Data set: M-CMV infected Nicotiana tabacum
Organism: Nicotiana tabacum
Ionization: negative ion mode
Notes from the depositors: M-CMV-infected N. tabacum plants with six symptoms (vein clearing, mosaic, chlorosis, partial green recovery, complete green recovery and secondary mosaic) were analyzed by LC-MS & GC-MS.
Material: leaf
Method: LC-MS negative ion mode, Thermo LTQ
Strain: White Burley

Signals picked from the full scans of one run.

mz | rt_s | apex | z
706.5 | 273 | 7.4e2 | -
569.6 | 273 | 7.2e2 | -
309.2 | 273 | 6.0e3 | -
310.2 | 273 | 2.3e3 | -
242.1 | 273 | 1.8e3 | -
361.2 | 273 | 1.7e3 | -
370.5 | 273 | 8.2e2 | -
333.3 | 273 | 8.2e2 | -
278.3 | 273 | 6.7e2 | -
307.1 | 274 | 5.9e3 | -
263.1 | 274 | 2.6e3 | -
308.3 | 274 | 2.1e3 | -
771.4 | 274 | 1.4e3 | 1
347.1 | 274 | 9.5e2 | -
397.1 | 274 | 7.8e2 | -
222.0 | 274 | 7.0e2 | -
418.9 | 274 | 6.9e2 | -
372.8 | 274 | 1.5e3 | -
323.2 | 274 | 1.5e3 | -
353.2 | 274 | 8.2e2 | -
523.0 | 275 | 3.2e3 | 1
447.2 | 275 | 2.7e3 | 1
568.6 | 275 | 1.3e3 | -
608.4 | 275 | 9.4e2 | -
392.8 | 275 | 8.3e2 | -
713.9 | 275 | 7.7e2 | -
520.6 | 275 | 7.4e2 | -
224.1 | 275 | 7.2e2 | -
808.2 | 275 | 7.0e2 | -
357.0 | 275 | 2.3e3 | -
519.4 | 275 | 1.0e3 | -
715.1 | 275 | 8.7e2 | -
321.3 | 275 | 8.7e2 | -
657.2 | 275 | 7.7e2 | -
370.9 | 275 | 1.2e3 | -
320.9 | 275 | 8.6e2 | -
597.4 | 275 | 8.2e2 | -
418.1 | 275 | 7.3e2 | -
807.4 | 275 | 7.0e2 | -
396.1 | 275 | 6.7e2 | -
239.0 | 276 | 2.8e3 | -
334.3 | 276 | 1.9e3 | -
222.4 | 276 | 1.3e3 | -
385.0 | 276 | 1.3e3 | -
692.3 | 276 | 1.1e3 | -
271.2 | 276 | 1.1e3 | -
176.1 | 276 | 8.9e2 | -
703.4 | 276 | 7.1e2 | -
434.6 | 276 | 6.7e2 | -
307.2 | 276 | 4.8e3 | -
84.1 | 276 | 9.4e2 | -
560.4 | 276 | 9.3e2 | -
238.4 | 276 | 8.3e2 | -
577.2 | 276 | 8.1e2 | -
633.0 | 276 | 8.1e2 | -
386.4 | 276 | 7.4e2 | -
806.3 | 276 | 7.3e2 | -
673.2 | 276 | 7.0e2 | -
607.0 | 276 | 6.9e2 | -
867.1 | 276 | 6.7e2 | -
352.8 | 277 | 1.3e3 | -
408.5 | 277 | 1.0e3 | -
605.0 | 277 | 8.7e2 | -
416.9 | 277 | 8.4e2 | -
462.6 | 277 | 7.5e2 | -
633.5 | 277 | 6.8e2 | -
727.3 | 277 | 6.8e2 | -
691.2 | 277 | 3.6e3 | -
563.3 | 277 | 1.5e3 | -
370.7 | 277 | 9.8e2 | -
280.5 | 277 | 8.1e2 | -
712.7 | 277 | 7.6e2 | -
579.4 | 278 | 3.3e3 | 1
272.5 | 278 | 1.3e3 | -
559.3 | 278 | 9.3e2 | -
252.1 | 278 | 9.0e2 | -
405.3 | 278 | 7.5e2 | -
721.9 | 278 | 7.1e2 | -
289.0 | 278 | 3.4e3 | 1
583.0 | 278 | 3.2e3 | 1
355.1 | 278 | 1.2e3 | -
433.5 | 278 | 1.1e3 | -
359.1 | 278 | 9.5e2 | -
346.5 | 278 | 7.3e2 | -
699.6 | 278 | 6.8e2 | -
683.1 | 278 | 6.7e2 | -
311.3 | 279 | 5.4e3 | -
642.4 | 279 | 9.6e2 | -
317.3 | 279 | 8.0e2 | -
387.1 | 279 | 7.8e2 | -
403.0 | 279 | 7.5e2 | -
478.3 | 279 | 7.1e2 | -
323.3 | 279 | 1.7e3 | -
336.9 | 279 | 9.6e2 | -
704.5 | 279 | 9.0e2 | -
667.5 | 279 | 7.0e2 | -
339.1 | 279 | 6.8e2 | -
648.7 | 279 | 6.7e2 | -
689.2 | 280 | 2.1e3 | 1
247.0 | 280 | 1.3e3 | -
705.4 | 280 | 1.1e3 | -
635.2 | 280 | 8.8e2 | -
314.3 | 280 | 8.7e2 | -
493.2 | 280 | 7.3e2 | -
562.3 | 280 | 7.2e2 | -
356.7 | 280 | 1.9e3 | -
578.5 | 280 | 1.2e3 | -
491.3 | 280 | 9.6e2 | -
415.0 | 280 | 9.2e2 | -
569.3 | 280 | 9.1e2 | -
324.4 | 280 | 7.9e2 | -
733.1 | 280 | 7.7e2 | -
419.0 | 280 | 7.2e2 | -
524.5 | 280 | 6.7e2 | -
174.2 | 281 | 5.2e3 | -
747.5 | 281 | 1.6e3 | -
282.5 | 281 | 1.4e3 | -
210.1 | 281 | 1.1e3 | -
641.3 | 281 | 9.6e2 | -
624.5 | 281 | 9.0e2 | -
484.9 | 281 | 8.7e2 | -
546.7 | 281 | 8.3e2 | -
720.2 | 281 | 8.2e2 | -
817.3 | 281 | 6.7e2 | -
555.3 | 281 | 3.8e3 | 1
698.5 | 281 | 1.6e3 | -
357.4 | 281 | 1.1e3 | -
703.4 | 281 | 9.3e2 | -
700.9 | 281 | 8.3e2 | -
597.4 | 281 | 7.9e2 | -
769.2 | 281 | 7.4e2 | -
699.0 | 282 | 5.0e3 | -
307.2 | 282 | 4.5e3 | -
341.2 | 282 | 3.0e3 | 1
440.7 | 282 | 1.4e3 | -
808.3 | 282 | 1.2e3 | -
368.2 | 282 | 1.0e3 | -
266.4 | 282 | 8.6e2 | -
721.4 | 282 | 7.9e2 | -
887.7 | 282 | 7.5e2 | -
304.7 | 282 | 7.4e2 | -
834.4 | 282 | 7.2e2 | 1
374.0 | 282 | 7.0e2 | -
622.6 | 282 | 6.8e2 | -
453.3 | 282 | 2.6e3 | 1
611.4 | 282 | 9.5e2 | -
590.1 | 282 | 7.0e2 | -
286.4 | 282 | 6.6e2 | -
127.0 | 283 | 4.6e3 | -
209.1 | 283 | 2.8e3 | -
337.3 | 283 | 2.0e3 | -
459.2 | 283 | 1.8e3 | 1
375.1 | 283 | 1.2e3 | -
418.5 | 283 | 9.3e2 | -
278.5 | 283 | 9.2e2 | -
484.5 | 283 | 8.3e2 | -
462.7 | 283 | 7.9e2 | -
681.3 | 283 | 7.9e2 | -
544.9 | 283 | 7.9e2 | -
292.4 | 283 | 7.7e2 | -
639.5 | 283 | 6.7e2 | -
178.3 | 283 | 2.5e3 | -
645.3 | 283 | 1.1e3 | -
396.3 | 283 | 8.6e2 | -
240.1 | 283 | 8.5e2 | -
501.3 | 283 | 7.2e2 | -
773.4 | 283 | 7.1e2 | -
499.4 | 284 | 1.0e3 | -
350.9 | 284 | 9.3e2 | -
806.3 | 284 | 7.4e2 | -
539.4 | 284 | 1.3e3 | -
395.2 | 284 | 1.3e3 | -
524.7 | 284 | 9.8e2 | -
417.1 | 284 | 8.6e2 | -
646.4 | 284 | 7.7e2 | -
657.1 | 284 | 7.2e2 | -
137.0 | 285 | 6.1e3 | -
384.8 | 285 | 8.9e2 | -
677.2 | 285 | 8.3e2 | -
371.5 | 285 | 7.6e2 | -
672.5 | 285 | 7.5e2 | -
652.0 | 285 | 7.1e2 | -
787.1 | 285 | 6.9e2 | -
591.2 | 285 | 6.7e2 | -
567.4 | 285 | 1.0e3 | -
568.3 | 285 | 9.0e2 | -
332.3 | 285 | 7.7e2 | -
629.5 | 285 | 6.7e2 | -
738.3 | 285 | 6.7e2 | -
254.7 | 286 | 3.9e3 | -
270.3 | 286 | 2.2e3 | -
261.1 | 286 | 1.3e3 | -
473.0 | 286 | 1.0e3 | -
262.3 | 286 | 1.0e3 | -
479.1 | 286 | 8.9e2 | -
388.1 | 286 | 8.4e2 | -
367.2 | 286 | 8.4e2 | -
693.4 | 286 | 8.1e2 | -
690.4 | 286 | 7.8e2 | -
476.3 | 286 | 7.8e2 | -
413.1 | 286 | 7.7e2 | -
627.2 | 286 | 7.2e2 | -
643.1 | 286 | 7.1e2 | -
674.4 | 286 | 7.1e2 | -
450.3 | 286 | 6.9e2 | -
569.0 | 286 | 3.6e3 | 1
356.1 | 286 | 1.4e3 | -
330.2 | 286 | 1.4e3 | -
399.0 | 286 | 1.3e3 | -
603.3 | 286 | 1.2e3 | -
388.7 | 286 | 1.0e3 | -
631.1 | 286 | 9.8e2 | -
660.6 | 286 | 9.4e2 | -
700.0 | 286 | 9.3e2 | -
604.0 | 286 | 8.4e2 | -
724.3 | 286 | 7.5e2 | -
643.5 | 286 | 7.4e2 | -
761.2 | 286 | 7.2e2 | -
582.6 | 286 | 6.7e2 | -
569.3 | 287 | 2.6e3 | 1
609.1 | 287 | 1.2e3 | -
456.4 | 287 | 8.1e2 | -
717.0 | 287 | 7.6e2 | -
610.3 | 287 | 7.5e2 | -
608.3 | 287 | 7.3e2 | -
424.4 | 287 | 7.0e2 | -
513.2 | 287 | 6.9e2 | -
362.3 | 287 | 6.8e2 | -
252.5 | 287 | 1.0e3 | -
730.7 | 287 | 8.1e2 | -
350.5 | 287 | 7.9e2 | -
415.3 | 287 | 7.5e2 | -
418.0 | 287 | 7.4e2 | -
289.2 | 288 | 1.4e3 | -
688.5 | 288 | 1.1e3 | -
501.5 | 288 | 8.2e2 | -
659.2 | 288 | 7.5e2 | -
743.3 | 288 | 7.3e2 | -
713.8 | 288 | 6.9e2 | -
519.6 | 288 | 6.8e2 | -
455.3 | 288 | 6.7e2 | -
326.4 | 288 | 1.2e3 | -
829.7 | 288 | 8.9e2 | -
523.3 | 288 | 8.3e2 | -
402.7 | 288 | 7.7e2 | -
517.3 | 288 | 7.6e2 | -
655.5 | 288 | 7.5e2 | 1
492.8 | 288 | 6.9e2 | -
770.4 | 289 | 2.2e3 | -
423.4 | 289 | 1.8e3 | -
228.3 | 289 | 1.8e3 | -
561.5 | 289 | 1.7e3 | 1
673.3 | 289 | 1.7e3 | -
315.0 | 289 | 1.5e3 | -
482.8 | 289 | 1.1e3 | -
704.6 | 289 | 7.3e2 | -
733.4 | 289 | 7.2e2 | -
334.6 | 289 | 2.1e3 | -
695.2 | 289 | 9.9e2 | 1
582.2 | 289 | 8.5e2 | -
522.2 | 289 | 8.4e2 | -
626.8 | 289 | 7.8e2 | -
397.3 | 289 | 7.2e2 | -
759.6 | 289 | 7.0e2 | -
619.4 | 289 | 6.7e2 | -
517.2 | 289 | 1.6e3 | -
432.6 | 289 | 9.9e2 | -
462.6 | 289 | 8.8e2 | -
759.0 | 289 | 7.7e2 | -
524.3 | 289 | 7.7e2 | -
417.2 | 289 | 7.6e2 | -
785.7 | 289 | 7.3e2 | -
552.6 | 289 | 6.6e2 | -
250.3 | 290 | 2.9e3 | -
508.4 | 290 | 1.4e3 | -
790.5 | 290 | 1.2e3 | -
479.1 | 290 | 1.0e3 | -
563.2 | 290 | 9.5e2 | -
682.6 | 290 | 7.6e2 | -
343.1 | 290 | 3.0e3 | -
307.3 | 290 | 2.4e3 | -
469.4 | 290 | 1.3e3 | -
314.6 | 290 | 1.3e3 | -
671.4 | 290 | 1.2e3 | -
512.4 | 290 | 1.1e3 | -
510.1 | 290 | 8.5e2 | -
576.3 | 290 | 7.2e2 | -
538.2 | 290 | 6.9e2 | -
228.9 | 291 | 5.9e3 | -
96.4 | 291 | 2.4e3 | -
392.3 | 291 | 9.9e2 | -
396.4 | 291 | 9.9e2 | -
625.0 | 291 | 7.7e2 | -
258.9 | 291 | 7.5e2 | -
647.6 | 291 | 7.4e2 | -
618.3 | 291 | 7.4e2 | -
266.2 | 291 | 6.9e2 | -
272.8 | 291 | 2.1e3 | -
372.3 | 291 | 1.2e3 | -
499.6 | 291 | 9.4e2 | -
649.2 | 291 | 8.5e2 | -
381.1 | 291 | 7.8e2 | -
286.5 | 291 | 7.5e2 | -
544.7 | 291 | 7.3e2 | -
321.1 | 291 | 6.9e2 | -
645.5 | 292 | 1.5e3 | -
349.2 | 292 | 7.9e2 | -
789.3 | 292 | 7.3e2 | -
729.4 | 292 | 6.9e2 | -
356.8 | 292 | 2.0e3 | -
337.4 | 292 | 9.8e2 | -
437.0 | 292 | 7.4e2 | -
561.3 | 292 | 7.1e2 | -
428.4 | 292 | 6.8e2 | -
111.1 | 293 | 2.5e3 | -
521.5 | 293 | 1.9e3 | -
669.6 | 293 | 1.1e3 | -
671.1 | 293 | 1.0e3 | -
413.3 | 293 | 9.4e2 | -
518.3 | 293 | 8.4e2 | -
110.1 | 293 | 8.2e2 | -
346.3 | 293 | 7.9e2 | -
564.5 | 293 | 6.9e2 | -
478.6 | 293 | 6.9e2 | -
619.4 | 293 | 3.7e3 | 1
505.4 | 293 | 3.1e3 | 1
589.2 | 293 | 1.3e3 | -
672.6 | 293 | 1.1e3 | -
687.6 | 293 | 9.6e2 | -
875.2 | 293 | 8.7e2 | -
876.2 | 293 | 8.0e2 | -
363.3 | 293 | 7.6e2 | -
425.1 | 294 | 4.9e3 | 1
611.3 | 294 | 1.0e3 | 1
445.4 | 294 | 8.8e2 | -
540.8 | 294 | 8.5e2 | -
717.5 | 294 | 7.4e2 | -
370.1 | 294 | 7.2e2 | -
786.2 | 294 | 6.8e2 | -
450.9 | 294 | 6.8e2 | -
325.3 | 294 | 5.6e3 | 1
424.6 | 294 | 2.4e3 | -
376.1 | 294 | 2.1e3 | -
520.7 | 294 | 9.9e2 | -
701.0 | 294 | 9.4e2 | -
196.1 | 294 | 8.9e2 | -
378.2 | 294 | 7.5e2 | -
216.2 | 294 | 7.1e2 | -
674.8 | 294 | 6.8e2 | -
380.1 | 295 | 2.4e3 | -
381.2 | 295 | 2.2e3 | -
382.1 | 295 | 1.7e3 | -
668.6 | 295 | 1.0e3 | -
699.1 | 295 | 8.8e2 | -
649.5 | 295 | 7.9e2 | -
838.8 | 295 | 7.4e2 | -
642.6 | 295 | 6.8e2 | -
607.2 | 295 | 5.5e3 | 1
265.2 | 295 | 4.0e3 | -
440.7 | 295 | 1.5e3 | 1
665.5 | 295 | 8.2e2 | -
400.2 | 295 | 7.9e2 | -
406.7 | 295 | 6.9e2 | -
502.5 | 295 | 6.7e2 | -
759.5 | 296 | 4.0e3 | 1
953.7 | 296 | 1.1e3 | -
543.2 | 296 | 8.8e2 | -
787.3 | 296 | 7.8e2 | -
374.3 | 296 | 7.5e2 | -
663.1 | 296 | 7.0e2 | -
554.6 | 296 | 6.9e2 | -
393.1 | 296 | 2.4e3 | -
801.4 | 296 | 1.9e3 | 1
521.2 | 296 | 1.0e3 | -
673.4 | 296 | 8.8e2 | -
300.3 | 296 | 8.3e2 | -
710.5 | 296 | 8.0e2 | -
435.3 | 297 | 5.6e3 | -
307.3 | 297 | 5.2e3 | -
321.2 | 297 | 3.8e3 | -
551.4 | 297 | 1.6e3 | -
212.2 | 297 | 1.1e3 | -
394.4 | 297 | 9.4e2 | -
396.6 | 297 | 9.3e2 | -
714.5 | 297 | 9.0e2 | -
683.3 | 297 | 8.2e2 | -
629.6 | 297 | 6.9e2 | -
337.2 | 297 | 3.9e3 | -
160.2 | 297 | 2.6e3 | -
344.6 | 297 | 1.3e3 | -
361.1 | 297 | 6.9e2 | -
437.3 | 298 | 3.2e3 | 1
545.3 | 298 | 2.2e3 | 1
715.2 | 298 | 1.7e3 | 1
411.3 | 298 | 1.5e3 | 1
681.8 | 298 | 8.5e2 | -
562.7 | 298 | 8.3e2 | -
523.6 | 298 | 8.0e2 | -
569.4 | 298 | 4.0e3 | -
461.3 | 298 | 2.0e3 | -
